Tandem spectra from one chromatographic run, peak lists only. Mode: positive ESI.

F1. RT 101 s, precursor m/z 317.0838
102.0916;1.00
245.0668;0.34
124.0953;0.27
123.0918;0.24
123.1184;0.18
125.1087;0.17
215.0556;0.16
247.0525;0.14
167.1190;0.06
245.0398;0.05
193.0989;0.05
168.1239;0.05
125.0997;0.04
103.0956;0.04
221.0345;0.04
124.1217;0.03
140.0691;0.03
150.0751;0.03
149.0723;0.03
116.0723;0.03
114.9902;0.03

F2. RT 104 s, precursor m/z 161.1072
161.1071;1.00
139.9819;0.55
116.9662;0.30
138.9857;0.07
137.9867;0.06
114.9710;0.04
80.9455;0.04
115.9701;0.04
146.0836;0.03
98.9558;0.02

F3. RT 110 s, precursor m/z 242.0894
100.0771;1.00
102.0928;0.80
225.0647;0.42
114.0925;0.38
155.0716;0.33
197.1306;0.30
159.0937;0.26
236.8803;0.26
196.9354;0.25
149.0722;0.23
220.9089;0.22
81.0708;0.22
87.0445;0.19
190.9237;0.19

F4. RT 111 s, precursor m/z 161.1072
161.1071;1.00
139.9820;0.53
116.9663;0.28
119.0605;0.21
138.9857;0.07
137.9867;0.05
80.9455;0.04
115.9702;0.04
114.9710;0.03
146.0837;0.03
145.0392;0.02
98.9557;0.02
134.9741;0.02
90.9480;0.01

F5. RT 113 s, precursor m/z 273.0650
163.0275;1.00
273.0686;0.81
181.0380;0.37
119.0016;0.18
137.0120;0.14
214.0584;0.08
257.0638;0.06
145.0190;0.06
188.0789;0.06
255.0583;0.04
164.0311;0.04
231.0849;0.04
100.9913;0.04
126.0914;0.03
182.0444;0.02
123.1185;0.02

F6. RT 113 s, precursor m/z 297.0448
253.0546;1.00
254.0563;0.20
209.0318;0.12
227.0388;0.09
87.0445;0.08
255.0565;0.07
297.0458;0.06
149.0709;0.05
253.0300;0.05
89.0602;0.05
103.0768;0.05
103.0392;0.04
123.0918;0.04
252.0588;0.04
253.0182;0.04
187.0087;0.03
117.0549;0.03
116.9663;0.03
142.9835;0.03
223.0438;0.03
133.0876;0.02
183.0157;0.02

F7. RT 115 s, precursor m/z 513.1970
279.0811;1.00
151.0340;0.16
257.0497;0.15
280.0844;0.13
257.1034;0.12
173.0184;0.05
385.0972;0.04
259.0796;0.03
173.0807;0.03
253.0546;0.03
258.0559;0.02
213.0237;0.02

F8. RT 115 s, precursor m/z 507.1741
273.0640;1.00
291.0746;0.52
163.0276;0.19
274.0672;0.12
292.0782;0.07
181.0382;0.07
274.0916;0.03
507.1711;0.03

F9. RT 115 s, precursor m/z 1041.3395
701.1667;1.00
573.1198;0.96
463.0855;0.77
551.1375;0.72
335.0383;0.51
702.1709;0.37
313.0562;0.34
423.0921;0.32
574.1221;0.24
279.0812;0.23
807.2273;0.22
552.1407;0.21
467.0563;0.19
295.0457;0.18
445.0739;0.17
464.0893;0.17
485.0684;0.13
808.2473;0.08
529.1673;0.06
336.0479;0.06
151.0359;0.05
424.1018;0.05

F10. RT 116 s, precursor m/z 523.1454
289.0361;1.00
288.0284;0.28
178.9997;0.25
290.0388;0.17
273.0638;0.13
271.0307;0.12
306.0395;0.09
291.0796;0.08
291.0420;0.07
301.1318;0.05
289.0056;0.05
163.0302;0.04
307.0501;0.04
288.1705;0.02

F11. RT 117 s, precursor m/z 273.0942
163.0275;1.00
181.0380;0.40
126.0914;0.22
214.0581;0.21
119.0017;0.20
257.0638;0.18
137.0120;0.13
231.0853;0.12
188.0792;0.12
164.0334;0.05
100.9925;0.05
255.0578;0.05
145.0188;0.04

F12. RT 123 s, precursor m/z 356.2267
167.1177;1.00
89.0611;0.98
101.0600;0.77
103.0757;0.76
149.0710;0.60
123.0933;0.56
133.0876;0.54
297.1959;0.35
87.0454;0.32
103.0405;0.30
166.0995;0.25
193.0996;0.20
192.0797;0.20
283.1796;0.20
147.1037;0.20
177.1140;0.19
117.0562;0.18
255.1355;0.10
113.0609;0.09
99.0454;0.08
122.0846;0.08
149.1088;0.08

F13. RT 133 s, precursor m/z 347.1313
347.1302;1.00
100.0759;0.47
136.0630;0.03
155.0716;0.03
247.1113;0.02
149.0720;0.02
129.0551;0.02
217.1102;0.02
88.0406;0.02
232.0725;0.02
100.0224;0.01

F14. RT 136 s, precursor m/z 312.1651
89.0601;1.00
239.1485;0.88
133.0858;0.75
123.0917;0.73
103.0756;0.62
297.1900;0.20
267.1438;0.19
177.1119;0.18
193.0970;0.18
147.1014;0.17
149.0709;0.16
117.0547;0.13
240.1518;0.12
87.0454;0.11
266.1682;0.09
151.0984;0.06
165.1140;0.06
205.1067;0.05
107.0718;0.04
134.0908;0.04
90.0644;0.04
106.0665;0.04

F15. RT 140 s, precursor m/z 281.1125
219.0760;1.00
237.0865;0.57
193.0969;0.36
107.0705;0.34
89.0601;0.30
175.0499;0.25
239.0885;0.23
220.0794;0.15
238.0898;0.08
149.0708;0.07
240.0918;0.06
103.0757;0.06
147.0550;0.06
193.0607;0.05
194.1004;0.05
87.0445;0.03
176.0536;0.03
104.0496;0.02
106.0652;0.02

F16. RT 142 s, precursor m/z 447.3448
301.0586;1.00
319.0697;0.49
167.1200;0.23
149.0728;0.17
193.0993;0.13
267.8871;0.07
89.0606;0.07
155.0716;0.06
302.0652;0.06
123.0924;0.06
337.9289;0.05
203.0266;0.05
149.1085;0.04
320.0804;0.04
368.1693;0.04
289.0395;0.04
253.1424;0.04
173.0829;0.03
156.1770;0.03
111.0805;0.03
149.0620;0.03

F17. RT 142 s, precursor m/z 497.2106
217.1066;1.00
173.0805;0.41
155.0699;0.25
111.0442;0.15
218.1099;0.13
237.0863;0.13
219.0758;0.11
129.0545;0.08
89.0600;0.07
107.0704;0.06
199.0960;0.05
193.0967;0.05
174.0838;0.04
101.0599;0.03
281.1125;0.03
156.0732;0.03
83.0495;0.03
238.0898;0.02

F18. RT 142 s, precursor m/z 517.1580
301.0588;1.00
319.0693;0.45
302.0622;0.14
320.0726;0.07
273.0641;0.03
229.0379;0.02
203.0224;0.02

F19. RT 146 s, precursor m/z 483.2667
167.0812;1.00
83.0860;0.21
149.0707;0.13
249.1591;0.11
168.0848;0.10
193.0967;0.03
121.0760;0.03
123.0916;0.02
250.1623;0.02

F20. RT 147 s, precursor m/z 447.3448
301.0587;1.00
182.1901;0.62
319.0695;0.52
183.1961;0.05
301.0264;0.05
151.0882;0.04
273.0677;0.04
203.0248;0.03
149.0251;0.02
229.0401;0.02

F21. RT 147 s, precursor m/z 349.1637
349.1646;1.00
213.1093;0.11
331.1540;0.03
169.0833;0.02
88.0761;0.02
214.1125;0.01
307.1173;0.01
332.1563;0.01
143.0938;0.01
262.1181;0.01

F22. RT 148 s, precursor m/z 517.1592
301.0588;1.00
319.0693;0.45
302.0621;0.15
320.0727;0.07
273.0637;0.04
229.0380;0.02
163.0273;0.02

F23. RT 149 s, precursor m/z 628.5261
239.0886;1.00
182.1924;0.32
413.2728;0.31
575.3614;0.09
520.4138;0.08
468.3223;0.08
322.9078;0.07
390.0723;0.07
100.9275;0.06

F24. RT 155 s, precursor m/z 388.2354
103.0756;1.00
147.1013;0.44
135.0471;0.21
155.0699;0.17
147.0469;0.15
109.0317;0.09
104.0789;0.06
95.0162;0.06
179.0730;0.06
173.0807;0.05
235.0993;0.04
353.1981;0.04
191.0731;0.04
148.1046;0.04
165.0574;0.04
121.0317;0.03
371.2094;0.03
217.1065;0.03
223.0994;0.02
111.0441;0.02

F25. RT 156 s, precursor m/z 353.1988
103.0756;1.00
147.1033;0.17
95.0162;0.12
109.0330;0.11
135.0471;0.10
147.0489;0.10
99.0444;0.06
104.0789;0.04
89.0611;0.04
165.0577;0.03
273.1008;0.03
121.0316;0.03
133.0857;0.03
145.0696;0.02
87.0454;0.02
259.0794;0.02

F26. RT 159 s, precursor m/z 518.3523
103.0756;1.00
89.0601;0.80
133.0858;0.73
147.1013;0.47
518.3525;0.46
177.1118;0.26
473.2948;0.24
301.0589;0.13
302.0620;0.12
87.0445;0.08
474.2983;0.08
104.0788;0.06
320.0717;0.05
134.0892;0.05
319.0693;0.05
221.1386;0.05
148.1045;0.04
193.0968;0.04
107.0703;0.04
117.0911;0.04
191.1273;0.04
447.3444;0.03

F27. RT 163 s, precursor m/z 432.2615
103.0756;1.00
155.0700;0.92
147.1013;0.26
173.0806;0.21
147.0470;0.17
217.1066;0.14
111.0442;0.13
191.0732;0.12
135.0471;0.11
179.0731;0.09
389.1798;0.08
95.0162;0.07
83.0496;0.06
104.0789;0.06
156.0734;0.06
109.0317;0.05
129.0546;0.05
127.0752;0.05
235.0993;0.05
121.0316;0.03
165.0574;0.03
397.2240;0.03

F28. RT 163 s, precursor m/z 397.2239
103.0756;1.00
95.0162;0.21
147.0490;0.17
147.1013;0.12
109.0317;0.08
135.0471;0.08
121.0317;0.06
191.0762;0.06
104.0801;0.06
89.0600;0.03
165.0599;0.03
145.0678;0.03
179.0756;0.03
123.0932;0.02
115.0768;0.02
87.0452;0.02

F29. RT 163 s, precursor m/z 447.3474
103.0768;1.00
123.0917;0.83
89.0602;0.77
182.1901;0.72
149.0709;0.67
133.0859;0.53
167.1201;0.46
155.0703;0.36
147.1014;0.29
193.0972;0.29
301.0641;0.28
261.1336;0.23
183.1960;0.19
196.2088;0.16
173.0831;0.16
177.1148;0.15
271.1595;0.15
134.0908;0.15
104.0800;0.13
430.2791;0.09
107.0711;0.09
319.0737;0.07

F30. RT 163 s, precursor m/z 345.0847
345.0851;1.00
207.0537;0.27
163.0275;0.10
189.0431;0.08
317.0901;0.05
236.0800;0.05
299.0800;0.05
181.0383;0.04
273.1048;0.02
208.0568;0.02
155.0721;0.02
225.0645;0.02
119.0029;0.02
301.0963;0.02
173.0832;0.01
137.0121;0.01
235.0493;0.01
273.0693;0.01
229.0781;0.01
207.0266;0.01
300.0887;0.01
318.0989;0.01

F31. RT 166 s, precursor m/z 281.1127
219.0760;1.00
237.0865;0.41
107.0704;0.34
89.0601;0.27
193.0969;0.27
220.0793;0.15
175.0499;0.15
147.0550;0.08
238.0898;0.07
193.0606;0.05
149.0708;0.04
194.1002;0.03
121.0760;0.03
281.1126;0.03

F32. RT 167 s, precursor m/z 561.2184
219.0760;1.00
237.0865;0.59
107.0704;0.53
281.1125;0.53
89.0601;0.24
193.0969;0.21
220.0793;0.12
282.1158;0.09
238.0896;0.08
175.0498;0.06
193.0605;0.06
147.0550;0.03
149.0707;0.02
194.1003;0.02
108.0737;0.02

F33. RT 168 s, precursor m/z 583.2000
303.0945;1.00
304.0977;0.17
193.0969;0.03

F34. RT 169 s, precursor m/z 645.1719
365.0651;1.00
191.0224;0.83
163.0275;0.60
383.0755;0.22
181.0381;0.22
209.0330;0.21
366.0682;0.18
119.0017;0.06
192.0258;0.05
137.0120;0.04
384.0787;0.04
145.0167;0.04
84.9599;0.03
164.0309;0.03

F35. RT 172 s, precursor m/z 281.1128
219.0761;1.00
237.0865;0.43
107.0705;0.34
89.0601;0.29
193.0969;0.26
220.0794;0.16
175.0500;0.15
147.0550;0.09
238.0898;0.07
193.0604;0.05
149.0708;0.04
194.1005;0.03
121.0760;0.03
281.1127;0.03

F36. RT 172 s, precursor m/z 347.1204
347.1208;1.00
175.0473;0.01
89.0610;0.01
303.1344;0.01

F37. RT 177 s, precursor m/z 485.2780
103.0756;1.00
147.1014;0.21
147.0470;0.13
95.0163;0.12
89.0610;0.06
191.0734;0.05
121.0316;0.05
133.0859;0.03
117.0925;0.03
165.0597;0.03
87.0454;0.03
101.0611;0.02
104.0801;0.02
109.0331;0.02

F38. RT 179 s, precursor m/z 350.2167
305.1588;1.00
185.0834;0.69
155.0722;0.65
149.0707;0.59
350.2166;0.53
173.0806;0.53
203.0910;0.52
217.1102;0.42
111.0442;0.38
129.0562;0.21
101.0600;0.16
245.1019;0.15
261.1333;0.11
100.0771;0.11
88.0406;0.11
89.0610;0.09
83.0503;0.09
143.0719;0.08
306.1681;0.08
244.0935;0.08
99.0454;0.07
147.0661;0.06

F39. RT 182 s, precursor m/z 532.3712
103.0756;1.00
147.1013;0.27
123.0916;0.16
89.0601;0.15
104.0789;0.10
133.0859;0.10
88.0770;0.10
532.3684;0.08
149.0707;0.07
297.1345;0.04
117.0912;0.04
148.1047;0.03
384.2093;0.03
177.1121;0.03
87.0444;0.03

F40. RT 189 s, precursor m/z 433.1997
155.0700;1.00
173.0806;0.22
217.1067;0.16
111.0442;0.14
156.0734;0.10
389.1799;0.08
83.0496;0.06
129.0546;0.06
127.0753;0.05
101.0600;0.03
174.0866;0.02
113.0598;0.02
375.1982;0.02
199.0959;0.02
261.1327;0.02
345.1536;0.02

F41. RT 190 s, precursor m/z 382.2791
382.2793;1.00
103.0756;0.41
173.0833;0.15
147.1014;0.14
129.0926;0.11
155.0723;0.10
89.0602;0.10
87.0445;0.09
217.1072;0.09
174.0868;0.08
365.1710;0.07
273.0690;0.07
173.1173;0.06
85.0653;0.06
133.0875;0.06
111.0454;0.05
218.1134;0.04
337.2273;0.04
291.0797;0.03
219.1146;0.03
163.0288;0.02
259.1115;0.02

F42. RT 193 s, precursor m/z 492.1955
492.1944;1.00
232.0691;0.17
475.1677;0.06
276.1687;0.04
89.0602;0.04
103.0767;0.03
337.1004;0.03
188.0818;0.03
301.1300;0.02
123.0931;0.02
167.1199;0.02
116.1085;0.02
155.0720;0.02
476.1768;0.02
233.0729;0.02
198.1137;0.01
100.1130;0.01
147.1023;0.01
239.0902;0.01
257.1040;0.01
111.0454;0.01
181.0879;0.01

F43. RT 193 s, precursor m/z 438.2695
438.2692;1.00
393.2112;0.48
155.0700;0.46
173.0806;0.37
261.1329;0.25
217.1069;0.22
305.1589;0.13
99.0444;0.10
111.0442;0.08
89.0602;0.08
143.0701;0.07
394.2143;0.06
349.1915;0.04
129.0563;0.03
262.1402;0.03
156.0753;0.03
101.0609;0.03
133.0875;0.02
137.0613;0.02
199.0977;0.02
261.1082;0.02
338.1327;0.02

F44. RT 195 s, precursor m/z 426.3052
426.3052;1.00
103.0756;0.53
147.1012;0.21
87.0444;0.18
129.0925;0.14
89.0600;0.13
133.0858;0.10
85.0652;0.08
173.1171;0.07
173.0808;0.05
177.1141;0.04
381.2548;0.03
155.0716;0.03
104.0801;0.03
117.0920;0.02
191.1290;0.01
111.0450;0.01
218.1111;0.01
174.0856;0.01
148.1066;0.01

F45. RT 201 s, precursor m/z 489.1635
251.0797;1.00
489.1639;0.95
273.0640;0.38
361.1164;0.38
163.0275;0.23
291.0745;0.12
252.0831;0.10
181.0381;0.07
362.1199;0.07
317.0902;0.06
255.0532;0.05
274.0672;0.05
103.0756;0.05
207.0539;0.04
145.0165;0.03
89.0602;0.02

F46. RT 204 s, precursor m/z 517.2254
517.2248;1.00
89.0601;0.06
103.0756;0.04
133.0858;0.03
123.0917;0.03
87.0445;0.02
147.1014;0.01
149.0708;0.01
177.1145;0.01
100.0760;0.01
445.2068;0.01
297.1349;0.01
257.0990;0.01
396.2043;0.01
473.1975;0.01

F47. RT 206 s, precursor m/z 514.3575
514.3578;1.00
103.0770;0.57
147.1036;0.24
87.0456;0.20
129.0929;0.19
89.0612;0.15
133.0877;0.13
173.1198;0.12
85.0663;0.10
155.0725;0.05
117.0928;0.04
177.1148;0.04
173.0836;0.04
149.0732;0.03
217.1114;0.03
219.0800;0.03
104.0803;0.02
148.1064;0.02
469.3092;0.02
191.1296;0.02

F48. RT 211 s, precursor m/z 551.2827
551.2824;1.00
282.1271;0.01

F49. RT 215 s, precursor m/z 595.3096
595.3084;1.00
123.0918;0.01

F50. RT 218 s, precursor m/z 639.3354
639.3346;1.00
331.1263;0.01

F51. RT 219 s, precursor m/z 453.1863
219.0761;1.00
155.0701;0.82
173.0807;0.44
217.1068;0.35
261.1328;0.25
111.0442;0.17
237.0866;0.15
220.0793;0.14
175.0500;0.10
453.1864;0.10
83.0496;0.08
281.1127;0.08
156.0734;0.07
129.0545;0.06
89.0601;0.06
263.1023;0.05
174.0839;0.05
127.0754;0.04
218.1100;0.04
193.0972;0.04
435.1751;0.04
325.1390;0.04

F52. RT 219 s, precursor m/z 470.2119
219.0760;1.00
155.0700;0.58
453.1859;0.41
217.1068;0.34
173.0807;0.34
261.1328;0.32
103.0756;0.29
89.0601;0.22
237.0866;0.18
220.0793;0.13
454.1889;0.12
111.0442;0.10
435.1752;0.09
281.1126;0.08
131.1065;0.06
156.0734;0.06
147.1013;0.06
175.0499;0.06
87.0445;0.05
87.0809;0.05
262.1363;0.05
133.0858;0.05

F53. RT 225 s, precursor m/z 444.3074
103.0756;1.00
104.0789;0.30
147.1014;0.25
148.1047;0.11
89.0601;0.08
105.0797;0.06
444.3064;0.06
117.0911;0.04
133.0859;0.04
87.0809;0.04
87.0444;0.03
149.1062;0.03

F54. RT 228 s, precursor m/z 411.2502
83.0860;1.00
193.0605;0.86
211.0710;0.33
293.1489;0.32
229.0815;0.29
175.0499;0.15
103.0756;0.14
89.0601;0.11
194.0640;0.10
84.0893;0.08
294.1523;0.06
133.0859;0.05
375.2274;0.05
155.0700;0.05
212.0744;0.04
100.0522;0.04
87.0445;0.04
230.0849;0.03
147.1014;0.03
173.0808;0.03
217.1066;0.03
117.0546;0.02

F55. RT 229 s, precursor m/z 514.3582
103.0756;1.00
514.3580;0.70
147.1014;0.37
219.0760;0.18
217.1067;0.18
89.0601;0.14
155.0701;0.12
173.0806;0.09
133.0859;0.08
117.0911;0.07
281.1127;0.07
497.2117;0.05
87.0446;0.05
261.1335;0.05
107.0706;0.05
104.0790;0.04
220.0788;0.03
111.0444;0.03
129.0909;0.03
218.1101;0.03
131.1068;0.02
148.1045;0.02

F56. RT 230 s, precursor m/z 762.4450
155.0700;1.00
173.0806;0.58
89.0601;0.55
261.1328;0.39
217.1068;0.32
133.0858;0.32
762.4472;0.17
111.0442;0.16
305.1589;0.16
137.0595;0.13
87.0445;0.11
199.0961;0.11
129.0545;0.09
177.1119;0.09
349.1845;0.08
156.0734;0.08
174.0839;0.07
181.0856;0.07
83.0496;0.06
109.0649;0.06
745.4182;0.06
262.1364;0.05

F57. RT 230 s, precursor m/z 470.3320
103.0756;1.00
89.0601;0.41
147.1033;0.26
87.0445;0.19
470.3339;0.18
219.0763;0.17
133.0860;0.16
149.0710;0.12
155.0724;0.12
123.0918;0.09
113.0601;0.09
132.0549;0.08
217.1075;0.08
117.0924;0.07
87.0818;0.07
85.0662;0.07
173.0831;0.07
131.1084;0.06
104.0802;0.05
261.1385;0.05
193.0993;0.05
177.1139;0.05

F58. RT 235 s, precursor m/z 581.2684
155.0700;1.00
259.1071;0.79
251.0796;0.31
581.2657;0.27
173.0806;0.24
111.0442;0.22
361.1162;0.21
193.0969;0.21
231.1124;0.18
303.1329;0.16
217.1068;0.16
260.1103;0.15
149.0708;0.12
213.1016;0.11
365.1695;0.11
475.2061;0.11
156.0732;0.10
175.0501;0.09
433.2047;0.08
241.0966;0.08
495.2760;0.07
83.0496;0.07

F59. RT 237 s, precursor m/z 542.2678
219.0760;1.00
217.1067;0.96
281.1126;0.64
497.2122;0.58
155.0700;0.54
173.0806;0.47
107.0705;0.32
261.1327;0.25
89.0601;0.18
111.0442;0.17
323.1693;0.16
498.2153;0.15
542.2661;0.13
435.1756;0.11
391.1491;0.11
220.0794;0.11
218.1100;0.10
325.1388;0.09
282.1158;0.08
103.0756;0.06
129.0545;0.06
263.1023;0.05

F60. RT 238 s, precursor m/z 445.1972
123.0917;1.00
149.0708;0.36
297.1340;0.09
103.0756;0.09
124.0952;0.08
271.1547;0.07
108.0684;0.06
323.1132;0.06
89.0601;0.06
106.0653;0.05
445.1972;0.04
133.0859;0.04
150.0743;0.04
147.1014;0.03

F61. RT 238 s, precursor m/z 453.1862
219.0760;1.00
155.0700;0.59
173.0806;0.35
217.1067;0.29
261.1327;0.19
111.0442;0.16
220.0793;0.14
237.0864;0.12
453.1855;0.09
175.0500;0.08
281.1126;0.07
156.0734;0.06
83.0496;0.05
325.1387;0.04
435.1737;0.04
129.0545;0.04
263.1020;0.04
218.1100;0.04
174.0839;0.04
175.0861;0.03
127.0753;0.03
89.0601;0.03

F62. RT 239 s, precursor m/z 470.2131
219.0760;1.00
155.0700;0.42
217.1067;0.31
453.1858;0.31
173.0806;0.28
261.1327;0.27
237.0865;0.16
220.0793;0.14
454.1892;0.10
111.0442;0.09
435.1755;0.09
281.1127;0.07
103.0756;0.06
89.0601;0.05
175.0499;0.05
325.1389;0.05
156.0733;0.04
391.1493;0.04
262.1362;0.04
218.1101;0.04
129.0546;0.04
263.1025;0.03

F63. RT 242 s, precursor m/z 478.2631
433.2061;1.00
155.0700;0.70
173.0806;0.18
217.1068;0.15
389.1798;0.11
111.0441;0.08
478.2637;0.07
434.2089;0.04
83.0496;0.03
261.1331;0.02

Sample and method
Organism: Homo sapiens
Acquired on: Q Exactive
Preparation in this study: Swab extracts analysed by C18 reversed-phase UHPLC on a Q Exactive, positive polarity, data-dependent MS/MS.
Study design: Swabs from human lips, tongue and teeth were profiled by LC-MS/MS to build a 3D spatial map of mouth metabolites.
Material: mouth swab
Method: C18 RP-UHPLC, Q Exactive, positive mode
Data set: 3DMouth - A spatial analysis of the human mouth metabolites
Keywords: Human, Swab, Mouth, Teeth
